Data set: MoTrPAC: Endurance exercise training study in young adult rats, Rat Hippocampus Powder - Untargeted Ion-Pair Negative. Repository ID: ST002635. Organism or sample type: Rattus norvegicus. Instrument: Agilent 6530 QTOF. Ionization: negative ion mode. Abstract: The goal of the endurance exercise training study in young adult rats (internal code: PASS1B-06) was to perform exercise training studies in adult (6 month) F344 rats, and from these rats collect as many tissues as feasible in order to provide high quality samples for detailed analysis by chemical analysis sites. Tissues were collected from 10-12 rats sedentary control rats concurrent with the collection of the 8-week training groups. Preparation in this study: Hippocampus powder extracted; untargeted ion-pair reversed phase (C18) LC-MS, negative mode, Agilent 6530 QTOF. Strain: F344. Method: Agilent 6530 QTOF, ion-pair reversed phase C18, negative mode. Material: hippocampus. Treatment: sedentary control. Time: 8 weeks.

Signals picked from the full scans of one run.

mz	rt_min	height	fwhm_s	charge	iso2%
616.925	0.17	1.1e3	4	-	-
59.015	0.27	2.6e3	12	-	-
310.202	0.30	1.9e3	6	-	-
334.978	0.30	9.7e2	9	-	-
141.017	0.33	1.7e3	13	-	-
698.939	0.33	1.0e3	14	-	-
616.928	0.35	1.0e3	10	-	-
576.939	0.37	9.5e2	17	-	-
234.976	0.40	1.2e3	12	-	-
374.993	0.43	1.0e3	11	-	-
574.961	0.45	1.0e3	13	-	-
634.883	0.45	9.4e2	19	-	-
518.953	0.52	9.7e2	28	-	-
734.891	0.53	1.2e3	7	-	-
510.938	0.63	1.1e3	11	-	-
622.973	0.63	9.5e2	21	-	-
234.977	0.65	1.1e3	22	-	-
600.955	0.65	1.1e3	11	-	-
696.930	0.65	9.6e2	8	-	-
538.996	0.67	1.1e3	24	-	-
600.946	0.67	9.6e2	11	-	-
616.933	0.68	9.8e2	11	-	-
550.893	0.73	1.2e3	15	-	-
574.953	0.73	1.2e3	23	-	-
698.925	0.73	9.7e2	11	-	-
518.950	0.83	1.0e3	15	-	-
662.987	0.85	1.1e3	32	-	-
540.970	0.85	9.9e2	26	-	-
482.981	0.87	9.4e2	18	-	-
534.915	0.92	1.0e3	11	-	-
656.958	0.92	9.8e2	12	-	-
116.929	0.93	1.8e3	10	-	-
545.010	1.00	4.3e3	6	-	-
718.969	1.00	3.2e3	5	-	-
678.944	1.00	2.0e3	5	-	-
858.920	1.00	1.8e3	9	-	-
742.966	1.03	3.6e3	5	-	-
748.988	1.03	3.5e3	5	-	-
469.028	1.03	2.6e3	5	-	-
578.957	1.03	2.6e3	5	-	-
1108.935	1.03	2.2e3	11	-	-
562.987	1.03	2.2e3	5	-	-
798.914	1.05	4.3e3	5	-	-
774.917	1.05	4.0e3	4	-	-
676.936	1.05	3.9e3	4	-	-
1026.941	1.05	3.6e3	6	-	-
731.012	1.05	3.1e3	6	-	-
824.965	1.05	2.8e3	5	-	-
592.935	1.05	2.8e3	5	-	-
956.895	1.05	1.8e3	5	-	-
1146.883	1.10	3.2e3	8	-	-
1107.873	1.12	4.4e3	6	-	-
1107.445	1.12	4.2e3	4	2	-
1090.410	1.12	3.1e3	4	-	-
451.954	1.12	2.7e3	4	-	-
1147.440	1.12	2.4e3	5	2	-
1077.921	1.12	1.9e3	6	-	-
979.017	1.12	1.8e3	6	-	-
815.000	1.12	1.8e3	6	-	-
1099.446	1.12	1.7e3	6	-	-
1124.966	1.13	4.8e3	7	-	-
601.994	1.13	4.8e3	4	-	-
1098.955	1.13	4.7e3	4	1	-
1178.901	1.13	4.6e3	6	-	-
1131.907	1.13	4.6e3	6	-	-
1048.900	1.13	4.3e3	6	1	-
962.974	1.13	4.3e3	4	-	-
1080.925	1.13	4.2e3	6	2	-
354.965	1.13	4.1e3	4	-	-
647.918	1.13	3.9e3	5	-	-
1141.964	1.13	3.9e3	4	1	-
159.000	1.13	3.9e3	5	-	-
983.937	1.13	3.8e3	4	1	-
1015.949	1.13	3.7e3	5	-	-
1039.916	1.13	3.7e3	4	-	-
1025.442	1.13	3.5e3	4	-	-
1114.428	1.13	3.3e3	6	-	-
1096.897	1.13	3.2e3	7	1	-
1073.435	1.13	3.0e3	4	-	-
1157.444	1.13	2.6e3	5	-	-
766.012	1.13	2.5e3	6	-	-
1121.857	1.13	2.5e3	7	-	-
1017.947	1.13	2.4e3	5	-	-
813.054	1.13	2.4e3	5	-	-
1139.449	1.13	2.3e3	6	1	-
549.939	1.13	2.3e3	4	-	-
945.999	1.13	2.2e3	6	-	-
1181.964	1.13	1.9e3	6	-	-
1040.845	1.13	1.9e3	8	-	-
715.065	1.13	1.9e3	4	-	-
846.019	1.15	4.1e3	4	-	-
1026.992	1.15	3.9e3	7	-	-
1148.934	1.15	3.9e3	4	-	-
1066.939	1.15	3.8e3	4	-	-
405.025	1.15	3.6e3	4	-	-
684.001	1.15	3.3e3	4	-	-
1197.435	1.15	2.9e3	5	-	-
1179.406	1.15	2.7e3	5	-	-
1033.430	1.15	2.7e3	4	2	-
967.961	1.15	2.4e3	4	-	-
1093.903	1.15	2.4e3	6	-	-
799.033	1.15	2.3e3	5	-	-
911.033	1.15	2.3e3	7	-	-
1098.393	1.15	1.9e3	8	-	-
544.081	1.23	3.0e3	3	-	-
669.093	1.23	2.9e3	5	-	-
286.979	1.23	2.7e3	8	-	-
242.080	1.23	1.6e3	4	-	-
660.158	1.25	4.9e3	3	-	-
410.128	1.25	4.6e3	3	-	-
929.164	1.25	3.2e3	4	-	-
271.005	1.25	2.7e3	6	-	-
537.007	1.25	2.1e3	3	-	-
653.122	1.25	1.9e3	5	-	-
459.140	1.27	3.8e3	4	-	-
374.037	1.28	4.5e3	5	-	-
507.144	1.28	3.9e3	7	-	-
726.216	1.30	3.3e3	4	-	-
470.132	1.30	1.9e3	5	-	-
331.093	1.30	1.8e3	7	-	-
727.230	1.30	1.6e3	4	-	-
364.092	1.30	1.6e3	6	-	-
601.202	1.32	3.8e3	4	-	-
1163.463	1.32	2.5e3	3	-	-
863.341	1.32	1.7e3	4	-	-
476.187	1.32	1.4e3	5	-	-
533.142	1.32	1.2e3	5	-	-
192.089	1.32	1.1e3	4	-	-
669.203	1.32	1.1e3	7	-	-
1041.493	1.33	4.7e3	5	1	-
669.341	1.33	2.0e3	4	-	-
276.132	1.33	1.8e3	4	-	-
1073.394	1.35	3.5e3	5	1	33
1079.451	1.35	2.2e3	4	-	-
1057.420	1.35	2.0e3	4	-	-
407.201	1.35	2.0e3	5	-	-
664.212	1.35	1.2e3	4	-	-
589.262	1.37	4.2e3	4	-	-
857.456	1.37	4.1e3	4	-	-
487.179	1.37	3.1e3	3	-	-
1045.009	1.37	2.5e3	7	-	-
796.284	1.37	2.3e3	4	-	-
670.264	1.37	1.6e3	4	-	-
790.231	1.37	1.2e3	7	-	-
283.115	1.37	1.2e3	4	-	-
196.028	1.38	1.5e3	10	-	-
169.062	1.38	1.4e3	6	-	-
341.108	1.38	1.2e3	5	-	-
575.267	1.40	4.7e3	4	-	-
307.073	1.40	4.2e3	4	-	-
716.287	1.40	3.9e3	3	-	-
313.129	1.40	3.7e3	5	-	-
569.214	1.40	3.3e3	4	-	-
437.075	1.40	2.6e3	6	1	-
1109.493	1.40	2.0e3	3	-	-
758.331	1.40	1.0e3	4	-	-
265.027	1.42	4.4e3	4	-	-
637.212	1.42	4.0e3	5	-	-
482.129	1.42	3.5e3	5	-	-
455.086	1.42	3.3e3	5	-	-
909.301	1.42	3.2e3	4	-	-
768.281	1.42	3.2e3	4	-	-
543.170	1.42	2.9e3	4	-	-
748.217	1.42	1.7e3	4	-	-
1002.221	1.42	1.4e3	3	-	-
961.296	1.42	9.9e2	6	-	-
625.166	1.42	9.5e2	5	-	-
78.960	1.43	4.2e3	15	-	-
919.251	1.43	4.2e3	6	1	-
867.254	1.43	4.1e3	4	-	-
553.120	1.43	3.9e3	4	-	-
694.139	1.43	3.8e3	5	-	-
422.051	1.43	3.6e3	5	-	-
1008.274	1.43	3.0e3	4	-	-
1050.320	1.43	2.7e3	4	-	-
684.190	1.43	1.8e3	4	-	-
976.176	1.43	1.8e3	4	-	-
1149.293	1.43	1.4e3	4	-	-
1117.196	1.43	1.4e3	6	-	-
434.083	1.43	1.3e3	4	-	-
1171.272	1.43	1.2e3	4	-	-
566.163	1.43	1.2e3	4	-	-
905.210	1.43	1.2e3	4	-	-
1102.314	1.43	1.1e3	7	-	-
835.157	1.45	4.8e3	5	1	-
758.166	1.45	3.6e3	5	-	-
1018.223	1.45	3.6e3	5	1	-
857.139	1.45	3.1e3	5	-	-
617.148	1.45	2.6e3	6	-	-
1060.269	1.45	2.6e3	6	-	-
1159.241	1.45	2.3e3	6	-	-
998.157	1.45	2.1e3	6	-	-
889.234	1.45	2.1e3	5	1	-
915.160	1.45	2.0e3	5	-	-
716.121	1.45	1.8e3	6	-	-
873.109	1.45	1.6e3	6	-	-
1056.175	1.45	1.5e3	6	-	-
941.233	1.45	1.4e3	4	-	-
1030.252	1.45	1.4e3	5	-	-
1014.130	1.45	1.2e3	5	-	-
